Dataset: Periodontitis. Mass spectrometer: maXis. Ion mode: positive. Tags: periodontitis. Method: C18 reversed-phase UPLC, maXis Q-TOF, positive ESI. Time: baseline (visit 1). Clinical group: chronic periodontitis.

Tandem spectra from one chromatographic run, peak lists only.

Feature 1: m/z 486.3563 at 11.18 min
Other peaks, ≤ 20 %: 262.1051; 375.2367; 341.2366; 235.1458; 484.4596; 216.9223; 311.8590; 483.8074
Main peaks, > 20 %: 486.3555; 374.2316

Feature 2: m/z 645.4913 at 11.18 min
Other peaks, ≤ 20 %: 350.2404; 242.1440; 313.8852; 556.8266; 507.4722; 642.9175; 226.9529; 330.8863; 642.4266
Main peaks, > 20 %: 645.4908

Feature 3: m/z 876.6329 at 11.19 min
Other peaks, ≤ 20 %: 488.3535; 374.2280; 413.2676; 487.4140
Main peaks, > 20 %: 486.3545; 487.3568

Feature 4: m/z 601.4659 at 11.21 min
Other peaks, ≤ 20 %: 598.3920; 599.4409; 240.9238; 598.5168; 116.0988; 294.9401
Main peaks, > 20 %: 601.4643

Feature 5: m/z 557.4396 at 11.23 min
Other peaks, ≤ 20 %: 216.9303; 554.8744; 517.8284; 190.1248; 555.3766; 244.8865; 553.8674; 376.8984; 444.8778
Main peaks, > 20 %: 557.4359

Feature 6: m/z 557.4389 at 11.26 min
Other peaks, ≤ 20 %: 222.9092; 330.8909; 240.9194; 466.8589; 152.9368; 322.8704; 382.8361; 486.3543; 94.0652
Main peaks, > 20 %: 557.4395

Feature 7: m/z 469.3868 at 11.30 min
Other peaks, ≤ 20 %: 116.0519; 172.1179; 265.9579; 286.0390; 466.5339; 130.0659; 142.9438; 129.9861; 466.3175
Main peaks, > 20 %: 469.3876

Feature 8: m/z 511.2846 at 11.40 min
Other peaks, ≤ 20 %: 509.5781; 508.5742; 122.0935; 471.1078; 473.0909; 492.5543; 200.9483; 240.9343; 173.0770
Main peaks, > 20 %: 142.9384

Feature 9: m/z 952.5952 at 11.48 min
Other peaks, ≤ 20 %: 907.6078; 887.6135; 906.5776; 441.3008; 718.2661; 884.2880
Main peaks, > 20 %: 884.6031; 885.6047; 886.6149; 952.5876

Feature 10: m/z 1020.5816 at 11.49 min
Other peaks, ≤ 20 %: 887.6105; 907.5963; 974.5724; 975.5687; 714.5401; 725.1901; 522.5970
Main peaks, > 20 %: 884.6026; 885.6095; 886.6151

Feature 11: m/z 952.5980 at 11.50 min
Other peaks, ≤ 20 %: 886.6118; 906.5856; 907.6062; 887.6219; 908.6047; 910.5889
Main peaks, > 20 %: 884.6061; 885.6087; 952.5919

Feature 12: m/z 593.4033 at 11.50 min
Other peaks, ≤ 20 %: 213.0744; 149.0609; 195.0622; 283.2534; 591.4907; 533.3702; 369.1437; 168.0740
Main peaks, > 20 %: 593.4006; 591.3805

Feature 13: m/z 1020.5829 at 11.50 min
Other peaks, ≤ 20 %: 887.6036; 974.5850; 952.5980; 224.8375; 452.5162; 885.6981; 1017.7202
Main peaks, > 20 %: 884.6023; 885.6057; 886.6009

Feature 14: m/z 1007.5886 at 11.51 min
Other peaks, ≤ 20 %: 884.5985; 411.4676; 593.4172; 592.3875; 942.5664; 522.5876
Main peaks, > 20 %: 939.5909; 940.6006; 1007.5863; 941.5979

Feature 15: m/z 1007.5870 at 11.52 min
Other peaks, ≤ 20 %: 1007.5790; 884.5992; 593.3956; 885.6034; 907.8266; 1003.5497; 942.6029
Main peaks, > 20 %: 939.5912; 940.5964; 941.6015

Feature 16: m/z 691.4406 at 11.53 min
Other peaks, ≤ 20 %: 631.4097; 269.1002; 576.3484; 519.3049; 407.1711
Main peaks, > 20 %: 691.4401; 552.5325; 553.5356; 689.5062; 251.0923

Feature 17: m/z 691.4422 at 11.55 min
Other peaks, ≤ 20 %: 689.5074; 326.3057
Main peaks, > 20 %: 691.4396; 251.0930; 205.0863; 233.0811; 552.5389; 631.4171; 519.2943; 553.5324

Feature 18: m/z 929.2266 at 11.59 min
Other peaks, ≤ 20 %: 217.8521; 885.5976; 730.2261; 755.6365; 522.5931; 927.6039; 355.0787; 301.1437; 505.3510
Main peaks, > 20 %: 929.2237

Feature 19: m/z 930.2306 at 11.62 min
Other peaks, ≤ 20 %: 589.4368; 884.5922; 793.5518; 441.2921; 87.9119; 217.8378; 737.5330; 604.7791; 226.9060
Main peaks, > 20 %: 930.2215

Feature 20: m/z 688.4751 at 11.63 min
Main peaks, > 20 %: 688.4717; 251.0946; 552.5297; 686.4509; 685.4328; 631.4131; 519.2969; 205.0859; 269.0960; 233.0799

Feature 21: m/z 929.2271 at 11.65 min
Other peaks, ≤ 20 %: 583.3382; 927.4858; 486.3688; 925.6036; 925.6551; 865.6220
Main peaks, > 20 %: 929.2243

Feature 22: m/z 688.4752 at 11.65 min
Main peaks, > 20 %: 688.4778; 552.5370; 251.0936; 686.4448; 233.0816; 685.4319; 269.1031; 205.0858; 628.4506; 223.0974

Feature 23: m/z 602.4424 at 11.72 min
Main peaks, > 20 %: 602.4374; 225.0766; 433.2590; 207.0637; 545.3741; 600.4260; 490.3086; 179.0688; 493.2751; 197.0800

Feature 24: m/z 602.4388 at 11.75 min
Main peaks, > 20 %: 602.4384; 225.0739; 600.4208; 189.0524; 433.2564; 133.0635; 179.0708; 207.0671; 491.3128; 545.3835

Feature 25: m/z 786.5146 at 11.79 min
Other peaks, ≤ 20 %: 614.3610; 727.4944; 282.1470; 300.1603; 318.1670; 666.4714; 184.0715
Main peaks, > 20 %: 786.5107; 346.1664; 726.4905

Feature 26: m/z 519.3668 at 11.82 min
Other peaks, ≤ 20 %: 270.3132; 407.2422; 517.3765; 517.4440; 382.3034; 158.9588; 430.8025
Main peaks, > 20 %: 519.3644

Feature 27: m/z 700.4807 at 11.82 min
Other peaks, ≤ 20 %: 528.3264; 256.1312; 302.1363; 292.1445; 430.9171; 274.1372
Main peaks, > 20 %: 700.4744; 184.0738; 320.1529; 640.4431

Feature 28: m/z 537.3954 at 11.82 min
Other peaks, ≤ 20 %: 265.9646; 190.0419; 499.2732
Main peaks, > 20 %: 537.3898

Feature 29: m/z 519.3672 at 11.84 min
Other peaks, ≤ 20 %: 407.2398; 270.3165; 517.3826; 277.1028; 295.1169; 296.1168; 408.2475; 380.1860; 322.8643
Main peaks, > 20 %: 519.3644

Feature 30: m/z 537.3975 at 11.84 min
Other peaks, ≤ 20 %: 535.3392; 401.9310
Main peaks, > 20 %: 537.3943

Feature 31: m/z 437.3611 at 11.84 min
Other peaks, ≤ 20 %: 371.1641; 308.8949
Main peaks, > 20 %: 437.3593

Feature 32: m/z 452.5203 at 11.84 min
Other peaks, ≤ 20 %: 414.2686; 413.2621; 449.2385; 450.3601
Main peaks, > 20 %: 452.5181

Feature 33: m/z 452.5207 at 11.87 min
Other peaks, ≤ 20 %: 381.2903; 122.6332
Main peaks, > 20 %: 452.5188

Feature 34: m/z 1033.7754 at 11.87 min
Other peaks, ≤ 20 %: 537.3890; 522.5944; 521.3708; 538.3992; 494.5559
Main peaks, > 20 %: 519.3658; 520.3678

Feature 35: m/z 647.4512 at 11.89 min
Other peaks, ≤ 20 %: 535.3163; 645.4909; 423.2049; 536.3238; 549.7979; 645.5548; 370.8828; 523.4763; 173.1027
Main peaks, > 20 %: 647.4495

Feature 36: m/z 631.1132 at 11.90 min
Other peaks, ≤ 20 %: 226.9516; 498.9014; 430.9098; 563.4764; 283.8933; 340.8694; 191.1044; 382.8374; 158.9655
Main peaks, > 20 %: 631.1140

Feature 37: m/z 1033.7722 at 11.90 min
Other peaks, ≤ 20 %: 537.3942; 519.4611; 494.5702; 702.0286; 407.2497; 313.2087
Main peaks, > 20 %: 519.3652; 520.3705; 522.5943; 523.5969

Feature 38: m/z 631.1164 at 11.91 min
Other peaks, ≤ 20 %: 430.9081; 362.9287; 226.9501; 158.9617; 177.0936; 563.4606; 498.9021; 629.4204; 548.7709
Main peaks, > 20 %: 631.1144

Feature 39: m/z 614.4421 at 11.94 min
Other peaks, ≤ 20 %: 333.0695; 239.0950; 611.2043; 356.0740
Main peaks, > 20 %: 614.4395; 502.3135; 390.1924; 391.1998; 612.1848; 355.0641

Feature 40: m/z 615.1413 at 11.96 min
Other peaks, ≤ 20 %: 333.0655; 390.1909; 356.0703; 221.0835; 357.0746; 612.1725; 503.3304; 577.2899
Main peaks, > 20 %: 615.1409; 502.3086

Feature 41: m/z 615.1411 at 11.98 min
Other peaks, ≤ 20 %: 333.0672; 502.3111; 612.1825; 357.0685; 221.0857; 287.0089; 503.3149; 315.0598; 317.0573
Main peaks, > 20 %: 615.1374

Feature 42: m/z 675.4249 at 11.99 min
Other peaks, ≤ 20 %: 537.4837; 494.5625; 184.0747; 673.5030; 672.5370; 541.3484; 401.9442; 495.5550; 673.6478
Main peaks, > 20 %: 675.4214

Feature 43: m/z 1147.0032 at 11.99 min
Other peaks, ≤ 20 %: 496.5693; 614.4172
Main peaks, > 20 %: 494.5642; 495.5651

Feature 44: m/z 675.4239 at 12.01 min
Other peaks, ≤ 20 %: 184.0700; 673.5074; 158.9636; 537.4884; 494.5639; 265.9593; 119.9351; 469.9219; 129.9906
Main peaks, > 20 %: 675.4224

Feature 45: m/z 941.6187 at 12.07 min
Other peaks, ≤ 20 %: 738.5142; 722.5573; 939.5999; 603.5936; 522.6025; 296.6948; 523.6116
Main peaks, > 20 %: 494.5680; 941.6147; 495.5666

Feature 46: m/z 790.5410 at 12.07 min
Other peaks, ≤ 20 %: 788.5959; 226.9542; 724.5690; 787.5891; 184.0781; 494.5434; 703.5632; 788.5421
Main peaks, > 20 %: 722.5576; 723.5553

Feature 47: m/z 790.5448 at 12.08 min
Other peaks, ≤ 20 %: 787.5832; 724.5612; 745.5313; 788.5879; 788.6224; 787.5462; 725.5488; 304.2540
Main peaks, > 20 %: 722.5517; 723.5580

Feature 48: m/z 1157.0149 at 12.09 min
Other peaks, ≤ 20 %: 1157.0007; 496.5756; 722.5551; 362.9188; 537.4565; 156.9917; 838.7761; 723.5566
Main peaks, > 20 %: 494.5664; 495.5690

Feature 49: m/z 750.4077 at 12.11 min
Other peaks, ≤ 20 %: 693.3576; 713.3672; 748.4703; 494.5458; 709.4709; 707.3572
Main peaks, > 20 %: 709.3794; 711.3796; 710.3816; 712.3816

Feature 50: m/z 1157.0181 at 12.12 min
Other peaks, ≤ 20 %: 1157.0039; 496.5739; 538.3929; 494.5137; 296.2322; 483.2222; 755.1537; 522.6018
Main peaks, > 20 %: 494.5678; 495.5667

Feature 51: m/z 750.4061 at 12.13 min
Other peaks, ≤ 20 %: 712.3809; 713.3770; 747.4326; 709.7939; 616.4958
Main peaks, > 20 %: 709.3743; 711.3768; 710.3815

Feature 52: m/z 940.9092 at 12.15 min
Other peaks, ≤ 20 %: 469.3245; 480.5056; 496.5662; 522.5905; 631.2552; 226.9562; 494.7412; 264.2690
Main peaks, > 20 %: 494.5638; 495.5659

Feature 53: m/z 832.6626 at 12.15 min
Other peaks, ≤ 20 %: 226.9544; 765.5470; 766.5521; 830.5654; 724.5448; 648.6367; 198.9746; 158.9642; 253.1428
Main peaks, > 20 %: 832.6620

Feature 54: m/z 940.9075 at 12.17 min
Other peaks, ≤ 20 %: 264.2680; 606.5387; 740.5441; 293.7784; 788.7200; 522.5947; 285.8564; 321.8332
Main peaks, > 20 %: 494.5620; 495.5699

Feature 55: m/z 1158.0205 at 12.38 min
Other peaks, ≤ 20 %: 1158.0197; 496.5681; 226.9473; 604.5146; 851.3199; 567.2852; 866.8244; 497.5769
Main peaks, > 20 %: 494.5670; 495.5697

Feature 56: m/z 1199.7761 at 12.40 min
Other peaks, ≤ 20 %: 495.5686; 522.5924; 226.9539; 523.5979; 606.5718; 688.4796; 524.6000; 611.5337
Main peaks, > 20 %: 1199.7715; 494.5633

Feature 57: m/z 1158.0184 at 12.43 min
Other peaks, ≤ 20 %: 1158.0334; 496.5765; 226.9493; 491.1119; 1155.8230; 1025.4275; 1156.2532; 523.6130
Main peaks, > 20 %: 494.5664; 495.5697

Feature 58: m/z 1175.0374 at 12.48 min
Other peaks, ≤ 20 %: 1175.0369; 496.5659; 1087.1104; 832.6581
Main peaks, > 20 %: 494.5636; 495.5681

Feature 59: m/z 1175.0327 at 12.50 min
Other peaks, ≤ 20 %: 1175.0157; 496.5671; 523.6003; 444.8810; 494.7363; 1121.0990; 166.9082
Main peaks, > 20 %: 494.5665; 495.5692

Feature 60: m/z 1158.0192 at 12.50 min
Other peaks, ≤ 20 %: 912.6517; 1158.0203; 496.5768; 226.9544; 424.7208; 815.1687; 563.5162; 265.9695
Main peaks, > 20 %: 494.5648; 495.5693

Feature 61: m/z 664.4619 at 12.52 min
Other peaks, ≤ 20 %: 226.9497; 576.4571; 577.4642; 311.2799; 662.5040; 438.2270; 334.2335; 662.4340
Main peaks, > 20 %: 664.4537; 421.2656

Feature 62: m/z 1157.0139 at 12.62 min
Other peaks, ≤ 20 %: 1157.0071; 496.5749; 522.5903; 647.4536; 1072.1058
Main peaks, > 20 %: 494.5678; 495.5692
